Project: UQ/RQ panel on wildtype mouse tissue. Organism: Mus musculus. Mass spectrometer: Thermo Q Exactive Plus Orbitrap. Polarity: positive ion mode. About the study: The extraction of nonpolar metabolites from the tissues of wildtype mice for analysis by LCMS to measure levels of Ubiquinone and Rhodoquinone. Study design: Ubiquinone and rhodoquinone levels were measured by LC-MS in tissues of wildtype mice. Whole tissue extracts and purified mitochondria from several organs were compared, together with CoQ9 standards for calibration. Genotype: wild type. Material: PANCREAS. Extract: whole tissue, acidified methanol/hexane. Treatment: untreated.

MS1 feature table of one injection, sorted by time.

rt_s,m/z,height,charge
588,675.499,4.2e4,-
588,993.458,3.7e4,-
588,971.445,2.5e4,-
588,826.677,2.3e4,-
588,854.973,2.1e4,-
588,806.022,2.1e4,-
588,996.503,2.0e4,-
588,815.686,1.8e4,-
588,935.466,4.1e4,1
588,879.503,3.6e4,-
588,994.501,3.3e4,-
588,701.516,3.0e4,-
588,826.473,2.0e4,-
588,858.423,4.4e4,-
588,859.411,4.1e4,-
588,902.482,3.6e4,-
588,822.589,3.1e4,-
588,608.510,1.5e4,-
588,865.461,2.5e4,-
589,793.680,3.1e4,-
589,863.569,2.6e4,-
589,906.648,3.8e4,-
589,801.517,2.5e4,-
589,815.681,1.9e4,-
589,820.580,1.7e4,-
589,867.453,2.9e4,-
589,842.457,2.6e4,-
589,721.561,1.9e4,-
589,698.497,1.8e4,-
589,774.525,3.5e4,-
589,862.458,2.4e4,-
589,841.440,2.1e4,-
589,701.511,3.0e4,-
589,631.561,1.9e4,-
589,630.631,1.6e4,-
589,700.521,1.6e4,-
589,792.668,4.5e4,-
589,866.448,3.9e4,-
589,630.537,3.6e4,-
589,828.530,3.2e4,-
589,853.456,3.5e4,-
589,824.460,3.1e4,1
589,838.431,2.9e4,-
589,830.427,2.2e4,-
589,931.476,1.6e4,-
590,917.478,3.5e4,-
590,655.565,4.2e4,-
590,787.615,3.7e4,-
590,819.594,3.2e4,-
590,840.440,2.6e4,-
590,803.457,2.1e4,-
590,800.661,2.0e4,-
590,870.456,3.1e4,-
590,801.531,2.2e4,-
590,829.525,2.0e4,-
590,795.573,3.3e4,-
590,821.449,2.3e4,-
590,607.497,1.7e4,-
590,815.406,1.6e4,-
590,876.439,3.7e4,-
590,884.532,3.7e4,-
590,846.618,1.8e4,-
590,774.547,3.2e4,-
590,994.488,2.2e4,-
590,826.478,1.9e4,-
591,787.639,3.7e4,-
591,927.488,2.2e4,-
591,895.495,2.1e4,-
591,863.583,2.9e4,-
591,919.491,1.9e4,-
591,839.432,2.4e4,-
591,946.575,2.7e4,-
591,802.025,1.7e4,-
591,831.432,2.3e4,-
591,960.549,1.7e4,-
591,824.448,2.8e4,-
592,864.431,4.3e4,-
592,878.505,4.1e4,-
592,870.469,2.7e4,-
592,946.547,2.1e4,-
592,919.504,2.0e4,-
592,782.331,1.6e4,-
592,815.535,4.0e4,-
592,884.535,3.6e4,-
592,911.551,2.7e4,-
592,869.482,1.9e4,-
592,977.458,1.8e4,-
592,814.667,1.7e4,-
592,775.528,1.9e4,-
592,863.582,2.8e4,-
592,828.519,2.5e4,-
592,867.477,1.9e4,-
592,820.585,1.6e4,-
592,818.442,3.8e4,-
592,801.518,1.8e4,-
593,853.467,3.0e4,-
593,842.460,2.4e4,-
593,815.556,3.1e4,-
593,893.470,2.3e4,-
593,946.577,2.7e4,-
593,698.506,1.5e4,-
593,968.473,2.7e4,-
593,879.506,2.5e4,-
593,843.464,2.0e4,-
593,864.618,1.8e4,-
593,631.561,1.7e4,-
593,787.619,3.2e4,-
593,815.030,1.7e4,-
594,830.410,3.7e4,-
594,815.534,3.3e4,-
594,868.483,2.0e4,-
594,852.475,3.7e4,-
594,911.548,3.3e4,-
594,993.459,2.6e4,-
594,868.461,2.1e4,-
594,938.470,2.0e4,-
594,822.449,2.7e4,-
594,923.508,2.5e4,-
594,931.460,1.9e4,-
594,996.504,1.6e4,-
594,932.441,1.6e4,-
594,892.646,3.7e4,-
594,944.537,4.1e4,-
594,892.473,3.0e4,-
594,863.566,2.6e4,-
594,775.546,1.8e4,-
594,940.478,3.8e4,-
594,967.407,2.4e4,-
594,819.450,2.1e4,-
594,798.590,2.0e4,-
594,631.550,2.0e4,-
594,800.515,2.0e4,-
595,862.536,2.4e4,-
595,814.668,2.1e4,-
595,830.408,3.0e4,-
595,917.469,2.8e4,-
595,844.468,4.5e4,-
595,883.513,4.2e4,-
595,996.516,1.6e4,-
596,779.588,2.9e4,-
596,903.563,2.2e4,-
596,944.556,3.3e4,-
596,878.506,2.6e4,-
596,937.453,2.0e4,1
596,708.513,1.7e4,-
596,844.611,2.4e4,-
596,731.597,3.2e4,-
596,798.598,2.7e4,-
596,828.523,2.6e4,-
596,923.499,3.0e4,-
596,630.547,2.6e4,-
596,935.469,2.1e4,-
596,928.581,2.0e4,-
596,994.495,2.2e4,-
596,820.448,2.0e4,-
597,862.546,2.8e4,-
597,968.491,2.7e4,-
597,965.462,1.9e4,-
597,631.562,1.6e4,-
597,883.529,4.3e4,-
597,866.447,2.6e4,-
597,993.468,2.4e4,-
597,867.461,1.8e4,-
597,879.500,1.6e4,-
597,877.558,2.9e4,-
597,631.554,1.8e4,-
597,830.421,2.8e4,-
597,901.507,2.7e4,-
597,967.455,2.2e4,-
597,866.476,2.1e4,-
597,782.331,1.9e4,-
597,917.474,1.8e4,-
598,926.507,2.2e4,-
598,775.546,1.7e4,-
598,821.449,1.7e4,-
598,902.595,4.3e4,-
598,844.453,3.6e4,-
598,897.485,2.6e4,-
598,798.588,2.2e4,-
598,820.449,1.8e4,-
598,800.661,1.7e4,-
598,829.534,2.0e4,-
598,875.469,3.8e4,-
598,803.480,2.0e4,-
598,829.521,1.7e4,-
599,938.453,1.8e4,-
599,710.513,4.2e4,-
599,865.451,1.8e4,-
599,845.471,1.8e4,-
599,865.586,1.7e4,-
599,926.518,2.0e4,-
599,877.556,2.8e4,-
600,708.514,1.6e4,-
600,816.545,2.3e4,-
600,913.433,2.9e4,-
600,792.667,2.0e4,-
600,863.569,3.4e4,-
600,918.550,4.1e4,-
600,856.598,3.0e4,-
600,802.536,2.8e4,-
601,946.583,3.4e4,-
601,854.425,2.6e4,-
601,866.461,3.1e4,-
601,798.535,2.5e4,-
601,805.050,1.7e4,-
601,884.524,4.5e4,-
601,892.503,3.0e4,-
601,856.573,3.1e4,-
601,779.579,2.3e4,-
601,933.539,4.1e4,-
601,697.481,3.1e4,-
601,822.542,1.6e4,-
601,928.460,1.8e4,-
601,857.509,3.5e4,-
601,926.505,2.2e4,1
601,698.502,2.0e4,-
602,920.455,2.9e4,-
602,929.504,3.7e4,1
602,852.453,3.2e4,1
602,824.548,2.3e4,-
602,970.468,2.3e4,1
602,950.475,2.2e4,-
602,934.581,2.0e4,1
602,850.566,3.9e4,-
602,864.517,2.5e4,1
602,851.553,2.4e4,-
602,927.506,1.6e4,-
602,989.481,1.6e4,-
602,879.591,1.5e4,-
602,831.569,4.5e4,-
602,896.501,1.9e4,-
602,928.601,1.6e4,-
602,779.569,2.2e4,-
602,803.529,1.6e4,-
602,795.572,2.8e4,-
602,893.502,1.7e4,-
603,878.601,4.2e4,-
603,619.308,2.2e4,-
603,799.548,1.7e4,-
603,891.658,3.7e4,-
603,880.470,3.3e4,-
603,946.587,2.6e4,-
603,816.534,1.8e4,-
603,903.572,3.7e4,-
603,943.512,2.0e4,-
603,856.595,3.4e4,-
603,819.589,3.3e4,-
603,839.539,3.1e4,-
603,890.492,1.8e4,-
603,893.483,1.6e4,-
603,958.510,2.2e4,-
603,892.674,2.2e4,-
603,852.576,2.1e4,-
603,984.529,1.9e4,-
604,956.501,3.5e4,-
604,854.575,2.1e4,-
604,815.553,2.1e4,-
604,892.653,2.0e4,-
604,919.495,1.6e4,-
604,926.525,4.1e4,-
604,824.464,2.8e4,-
604,934.510,2.4e4,-
604,800.560,2.3e4,-
604,692.522,4.2e4,1
604,957.507,2.0e4,-
604,923.503,3.5e4,1
604,897.483,2.6e4,-
604,927.521,2.2e4,-
604,866.477,1.8e4,-
604,898.499,1.7e4,-
604,913.455,1.5e4,-
604,851.475,1.9e4,-
604,891.640,4.1e4,-
604,755.573,3.4e4,-
604,850.493,2.7e4,-
604,880.596,1.9e4,-
605,874.475,3.8e4,1
605,865.605,1.8e4,-
605,799.547,2.3e4,1
605,943.494,1.8e4,-
605,892.662,2.6e4,-
605,899.500,1.8e4,-
605,815.543,2.4e4,-
605,842.653,2.3e4,1
605,844.609,2.0e4,-
606,778.572,3.8e4,1
606,940.509,2.4e4,-
606,864.453,2.2e4,-
606,872.484,1.9e4,-
606,943.483,2.4e4,-
606,840.443,1.7e4,-
606,829.530,2.7e4,-
606,890.469,2.6e4,-
606,850.475,2.6e4,-
606,764.236,1.8e4,-
607,844.473,2.2e4,-
607,865.594,1.6e4,-
607,630.542,2.6e4,-
607,779.576,1.8e4,-
607,926.513,1.6e4,-
607,891.640,3.7e4,-
607,892.481,1.6e4,-
607,927.510,1.6e4,-
607,900.539,1.8e4,-
607,854.424,1.7e4,-
607,814.669,2.3e4,-
607,803.484,1.9e4,-
607,866.490,1.6e4,-
608,939.472,1.8e4,-
608,819.586,3.1e4,-
608,942.483,3.0e4,-
608,872.480,2.2e4,-
608,852.554,1.9e4,-
608,816.533,1.8e4,-
608,891.473,1.6e4,-
608,846.621,2.0e4,-
608,854.428,1.5e4,-
608,817.652,4.1e4,-
609,802.477,2.9e4,-
609,850.489,2.5e4,-
609,711.516,1.9e4,-
609,865.588,1.7e4,-
609,848.468,2.5e4,-
609,798.582,2.7e4,-
609,824.472,2.5e4,-
609,883.515,3.6e4,-
610,880.617,2.2e4,-
610,815.554,2.6e4,-
610,852.536,1.7e4,-
610,864.455,1.6e4,-
610,731.599,3.0e4,-
610,940.489,2.0e4,-
610,928.581,1.7e4,-
610,941.488,4.1e4,-
610,884.531,2.9e4,-
610,779.575,2.5e4,-
610,721.562,2.0e4,-
610,913.455,1.7e4,-
610,873.477,1.6e4,-
610,802.478,2.6e4,-
610,630.548,2.4e4,-
611,779.594,2.3e4,-
611,849.472,1.6e4,-
611,863.574,2.6e4,-
611,900.519,1.9e4,-
611,944.492,1.5e4,-
611,991.469,2.1e4,1
611,828.530,3.6e4,-
611,795.571,2.7e4,-
611,924.503,1.7e4,-
611,989.471,1.6e4,-
611,798.602,3.0e4,-
612,988.466,2.6e4,-
612,740.249,2.5e4,-
612,879.575,1.6e4,-
612,990.470,2.9e4,-
612,820.560,2.3e4,-
612,966.480,2.1e4,-
612,630.547,2.0e4,-
613,852.551,1.9e4,-
613,966.471,1.7e4,-
613,824.462,2.1e4,-
613,891.651,2.9e4,-
613,829.531,1.7e4,-
613,875.491,2.1e4,-
613,822.610,2.0e4,-
613,846.468,1.6e4,-
613,924.504,1.6e4,-
613,964.469,1.5e4,-
613,878.588,2.8e4,-
614,814.668,3.0e4,-
614,779.575,2.4e4,-
614,839.550,4.5e4,-
614,819.592,3.3e4,-
614,800.661,1.7e4,-
614,863.566,2.6e4,-
614,698.508,2.2e4,-
614,850.495,2.0e4,-
615,607.497,3.1e4,-
615,740.798,2.3e4,-
615,737.567,1.8e4,-
615,891.653,2.8e4,-
615,940.487,1.8e4,-
615,822.593,2.0e4,-
615,890.464,1.5e4,-
615,820.553,2.0e4,-
615,941.479,3.5e4,-
615,852.550,1.7e4,-
615,740.744,1.7e4,-
616,940.501,1.6e4,-
616,883.508,3.1e4,-
616,928.582,1.7e4,-
616,820.564,1.9e4,-
616,861.546,4.1e4,-
616,708.511,2.1e4,-
617,740.304,2.0e4,-
617,863.556,2.1e4,-
617,891.650,2.5e4,-
617,852.554,2.1e4,-
617,900.540,1.7e4,-
